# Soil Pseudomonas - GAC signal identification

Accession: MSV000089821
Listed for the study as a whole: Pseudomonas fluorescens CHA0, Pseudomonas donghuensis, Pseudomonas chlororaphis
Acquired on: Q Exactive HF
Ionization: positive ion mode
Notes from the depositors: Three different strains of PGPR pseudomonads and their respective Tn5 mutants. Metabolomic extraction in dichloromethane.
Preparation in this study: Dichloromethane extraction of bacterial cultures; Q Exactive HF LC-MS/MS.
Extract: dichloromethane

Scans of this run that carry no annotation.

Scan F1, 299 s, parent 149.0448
<mz>65.0389</mz><i>253</i> | <mz>73.0472</mz><i>341</i> | <mz>75.0265</mz><i>237</i> | <mz>91.0579</mz><i>999</i> | <mz>93.0366</mz><i>344</i> | <mz>121.0287</mz><i>493</i> | <mz>149.0446</mz><i>377</i>

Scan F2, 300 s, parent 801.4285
<mz>57.9726</mz><i>55</i> | <mz>70.0656</mz><i>999</i> | <mz>183.1491</mz><i>185</i> | <mz>221.2280</mz><i>98</i> | <mz>229.1544</mz><i>687</i> | <mz>268.0717</mz><i>404</i> | <mz>335.1493</mz><i>619</i> | <mz>363.1441</mz><i>347</i> | <mz>430.0954</mz><i>53</i> | <mz>460.2034</mz><i>55</i>

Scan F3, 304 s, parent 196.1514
<mz>61.0110</mz><i>73</i> | <mz>62.9902</mz><i>35</i> | <mz>73.0473</mz><i>64</i> | <mz>79.0215</mz><i>64</i> | <mz>81.0704</mz><i>141</i> | <mz>91.0577</mz><i>999</i> | <mz>93.0370</mz><i>74</i> | <mz>105.0733</mz><i>113</i> | <mz>107.0525</mz><i>143</i> | <mz>173.1355</mz><i>283</i>

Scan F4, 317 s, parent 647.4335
<mz>71.9354</mz><i>57</i> | <mz>204.9730</mz><i>41</i> | <mz>303.3358</mz><i>55</i> | <mz>342.9285</mz><i>43</i> | <mz>605.3884</mz><i>113</i> | <mz>647.4326</mz><i>999</i>

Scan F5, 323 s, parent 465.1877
<mz>96.1012</mz><i>51</i> | <mz>179.8215</mz><i>59</i> | <mz>202.2164</mz><i>60</i> | <mz>465.1885</mz><i>999</i>

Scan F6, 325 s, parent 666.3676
<mz>54.9399</mz><i>40</i> | <mz>108.8850</mz><i>40</i> | <mz>219.9557</mz><i>171</i> | <mz>318.2397</mz><i>999</i> | <mz>318.2787</mz><i>73</i> | <mz>371.1155</mz><i>149</i> | <mz>550.3880</mz><i>39</i>

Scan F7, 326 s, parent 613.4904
<mz>76.1019</mz><i>55</i> | <mz>138.8762</mz><i>59</i> | <mz>219.1698</mz><i>203</i> | <mz>250.0910</mz><i>55</i> | <mz>274.8039</mz><i>57</i> | <mz>303.3322</mz><i>103</i> | <mz>318.2400</mz><i>999</i> | <mz>500.4363</mz><i>70</i> | <mz>526.0992</mz><i>75</i> | <mz>611.6270</mz><i>66</i>

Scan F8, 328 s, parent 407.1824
<mz>74.0969</mz><i>270</i> | <mz>95.8593</mz><i>56</i> | <mz>225.0747</mz><i>117</i> | <mz>407.1828</mz><i>999</i>

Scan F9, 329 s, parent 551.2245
<mz>96.9086</mz><i>51</i> | <mz>130.0511</mz><i>53</i> | <mz>146.0038</mz><i>55</i> | <mz>185.0511</mz><i>75</i> | <mz>209.1316</mz><i>218</i> | <mz>321.9934</mz><i>59</i> | <mz>326.8111</mz><i>64</i> | <mz>417.1433</mz><i>55</i> | <mz>551.2249</mz><i>999</i>

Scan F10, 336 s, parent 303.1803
<mz>109.1015</mz><i>65</i> | <mz>153.0032</mz><i>61</i> | <mz>155.0185</mz><i>148</i> | <mz>165.9778</mz><i>190</i> | <mz>167.9737</mz><i>280</i> | <mz>171.0139</mz><i>999</i> | <mz>221.1018</mz><i>140</i> | <mz>225.0790</mz><i>57</i> | <mz>237.0972</mz><i>544</i> | <mz>303.1805</mz><i>316</i>

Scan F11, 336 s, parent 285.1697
<mz>153.0032</mz><i>101</i> | <mz>155.0188</mz><i>215</i> | <mz>171.0137</mz><i>999</i> | <mz>221.1021</mz><i>55</i> | <mz>237.0968</mz><i>195</i>

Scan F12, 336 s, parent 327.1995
<mz>95.0160</mz><i>152</i> | <mz>155.0191</mz><i>206</i> | <mz>156.0190</mz><i>133</i> | <mz>171.0138</mz><i>999</i> | <mz>172.0139</mz><i>645</i> | <mz>225.1284</mz><i>267</i> | <mz>237.0975</mz><i>273</i> | <mz>238.0986</mz><i>386</i> | <mz>267.1736</mz><i>329</i> | <mz>304.1819</mz><i>333</i>

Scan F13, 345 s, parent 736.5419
<mz>57.0705</mz><i>127</i> | <mz>74.0969</mz><i>999</i> | <mz>383.1410</mz><i>38</i> | <mz>439.2024</mz><i>69</i> | <mz>495.2653</mz><i>102</i> | <mz>551.3283</mz><i>44</i> | <mz>607.3911</mz><i>32</i>

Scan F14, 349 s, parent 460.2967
<mz>57.0705</mz><i>123</i> | <mz>74.0969</mz><i>999</i> | <mz>275.0826</mz><i>316</i> | <mz>331.1449</mz><i>359</i> | <mz>387.2069</mz><i>90</i>

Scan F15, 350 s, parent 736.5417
<mz>57.0705</mz><i>139</i> | <mz>74.0969</mz><i>999</i> | <mz>327.0758</mz><i>22</i> | <mz>383.1397</mz><i>45</i> | <mz>439.2026</mz><i>68</i> | <mz>495.2649</mz><i>104</i> | <mz>551.3281</mz><i>57</i> | <mz>607.3929</mz><i>32</i>

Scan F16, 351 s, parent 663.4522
<mz>55.0280</mz><i>38</i> | <mz>57.0705</mz><i>265</i> | <mz>147.1167</mz><i>24</i> | <mz>251.0462</mz><i>32</i> | <mz>327.0775</mz><i>438</i> | <mz>383.1400</mz><i>491</i> | <mz>439.2026</mz><i>655</i> | <mz>495.2651</mz><i>999</i> | <mz>551.3275</mz><i>387</i> | <mz>607.3906</mz><i>85</i>

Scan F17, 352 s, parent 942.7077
<mz>225.0862</mz><i>84</i> | <mz>327.0770</mz><i>230</i> | <mz>383.1410</mz><i>401</i> | <mz>403.9936</mz><i>54</i> | <mz>426.3774</mz><i>53</i> | <mz>439.2021</mz><i>688</i> | <mz>495.1916</mz><i>65</i> | <mz>495.2660</mz><i>999</i> | <mz>551.3284</mz><i>584</i> | <mz>607.3899</mz><i>282</i>

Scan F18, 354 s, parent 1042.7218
<mz>81.0190</mz><i>116</i> | <mz>94.0266</mz><i>61</i> | <mz>164.1041</mz><i>23</i> | <mz>178.1201</mz><i>25</i> | <mz>193.1434</mz><i>36</i> | <mz>208.1308</mz><i>23</i> | <mz>222.1463</mz><i>105</i> | <mz>250.1768</mz><i>21</i> | <mz>303.3355</mz><i>38</i> | <mz>685.4342</mz><i>999</i>

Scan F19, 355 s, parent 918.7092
<mz>303.3132</mz><i>22</i> | <mz>327.0774</mz><i>204</i> | <mz>383.1404</mz><i>402</i> | <mz>439.2026</mz><i>621</i> | <mz>495.1803</mz><i>22</i> | <mz>495.2652</mz><i>999</i> | <mz>495.3501</mz><i>25</i> | <mz>551.3277</mz><i>517</i> | <mz>607.3901</mz><i>277</i> | <mz>663.4497</mz><i>35</i>

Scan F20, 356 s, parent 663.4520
<mz>55.0281</mz><i>40</i> | <mz>57.0705</mz><i>222</i> | <mz>251.0461</mz><i>31</i> | <mz>327.0775</mz><i>356</i> | <mz>383.1399</mz><i>466</i> | <mz>439.2025</mz><i>590</i> | <mz>495.2648</mz><i>999</i> | <mz>551.3275</mz><i>387</i> | <mz>607.3901</mz><i>80</i>

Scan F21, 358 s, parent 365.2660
<mz>83.0108</mz><i>184</i> | <mz>109.1014</mz><i>43</i> | <mz>179.9622</mz><i>38</i> | <mz>224.9583</mz><i>40</i> | <mz>253.1345</mz><i>85</i> | <mz>289.8296</mz><i>43</i> | <mz>303.3163</mz><i>78</i> | <mz>305.2442</mz><i>117</i> | <mz>309.1975</mz><i>130</i> | <mz>365.2643</mz><i>999</i>

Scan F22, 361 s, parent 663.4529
<mz>55.0281</mz><i>40</i> | <mz>57.0705</mz><i>226</i> | <mz>147.1167</mz><i>21</i> | <mz>251.0465</mz><i>30</i> | <mz>327.0775</mz><i>372</i> | <mz>383.1400</mz><i>450</i> | <mz>439.2025</mz><i>607</i> | <mz>495.2649</mz><i>999</i> | <mz>551.3276</mz><i>379</i> | <mz>607.3904</mz><i>80</i>

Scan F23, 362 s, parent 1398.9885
<mz>218.7695</mz><i>245</i> | <mz>327.0768</mz><i>119</i> | <mz>383.1425</mz><i>313</i> | <mz>439.2029</mz><i>569</i> | <mz>495.2650</mz><i>999</i> | <mz>513.2700</mz><i>44</i> | <mz>551.3271</mz><i>478</i> | <mz>607.3898</mz><i>450</i> | <mz>663.4531</mz><i>394</i> | <mz>736.5459</mz><i>47</i>

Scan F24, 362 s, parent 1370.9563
<mz>221.2170</mz><i>28</i> | <mz>327.0777</mz><i>109</i> | <mz>383.1398</mz><i>288</i> | <mz>439.2028</mz><i>530</i> | <mz>495.1822</mz><i>21</i> | <mz>495.2652</mz><i>999</i> | <mz>551.3274</mz><i>534</i> | <mz>607.3902</mz><i>465</i> | <mz>663.4523</mz><i>343</i>

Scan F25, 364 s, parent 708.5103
<mz>55.0281</mz><i>40</i> | <mz>57.0705</mz><i>232</i> | <mz>74.0969</mz><i>493</i> | <mz>327.0774</mz><i>237</i> | <mz>383.1399</mz><i>441</i> | <mz>439.2024</mz><i>646</i> | <mz>495.2648</mz><i>999</i> | <mz>551.3273</mz><i>522</i> | <mz>607.3899</mz><i>289</i> | <mz>663.4529</mz><i>70</i>

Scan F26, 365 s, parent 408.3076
<mz>81.0189</mz><i>999</i> | <mz>94.0266</mz><i>439</i> | <mz>108.0420</mz><i>121</i> | <mz>122.0579</mz><i>79</i> | <mz>136.0731</mz><i>90</i> | <mz>150.0885</mz><i>112</i> | <mz>164.1046</mz><i>125</i> | <mz>178.1196</mz><i>105</i> | <mz>206.1513</mz><i>95</i> | <mz>250.1775</mz><i>379</i>

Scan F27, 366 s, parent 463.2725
<mz>52.9360</mz><i>33</i> | <mz>90.9772</mz><i>30</i> | <mz>182.1535</mz><i>29</i> | <mz>218.7766</mz><i>48</i> | <mz>218.8020</mz><i>108</i> | <mz>243.1354</mz><i>341</i> | <mz>303.3397</mz><i>33</i> | <mz>327.2245</mz><i>58</i> | <mz>428.7201</mz><i>28</i> | <mz>463.2746</mz><i>999</i>

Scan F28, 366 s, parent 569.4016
<mz>57.0706</mz><i>13</i> | <mz>74.0603</mz><i>7</i> | <mz>88.0761</mz><i>29</i> | <mz>102.0916</mz><i>14</i> | <mz>284.2946</mz><i>190</i> | <mz>285.2979</mz><i>352</i> | <mz>286.3011</mz><i>177</i> | <mz>287.1460</mz><i>13</i> | <mz>569.4018</mz><i>999</i>

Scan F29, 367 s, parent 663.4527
<mz>55.0281</mz><i>40</i> | <mz>57.0705</mz><i>255</i> | <mz>147.1168</mz><i>24</i> | <mz>251.0465</mz><i>41</i> | <mz>327.0775</mz><i>413</i> | <mz>383.1399</mz><i>515</i> | <mz>439.2025</mz><i>641</i> | <mz>495.2649</mz><i>999</i> | <mz>551.3275</mz><i>348</i> | <mz>607.3905</mz><i>74</i>

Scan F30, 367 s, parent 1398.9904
<mz>383.1397</mz><i>364</i> | <mz>439.2030</mz><i>566</i> | <mz>495.2658</mz><i>999</i> | <mz>496.2663</mz><i>448</i> | <mz>551.3293</mz><i>438</i> | <mz>552.3304</mz><i>298</i> | <mz>607.3898</mz><i>538</i> | <mz>608.3925</mz><i>361</i> | <mz>663.4503</mz><i>254</i> | <mz>664.4545</mz><i>339</i>
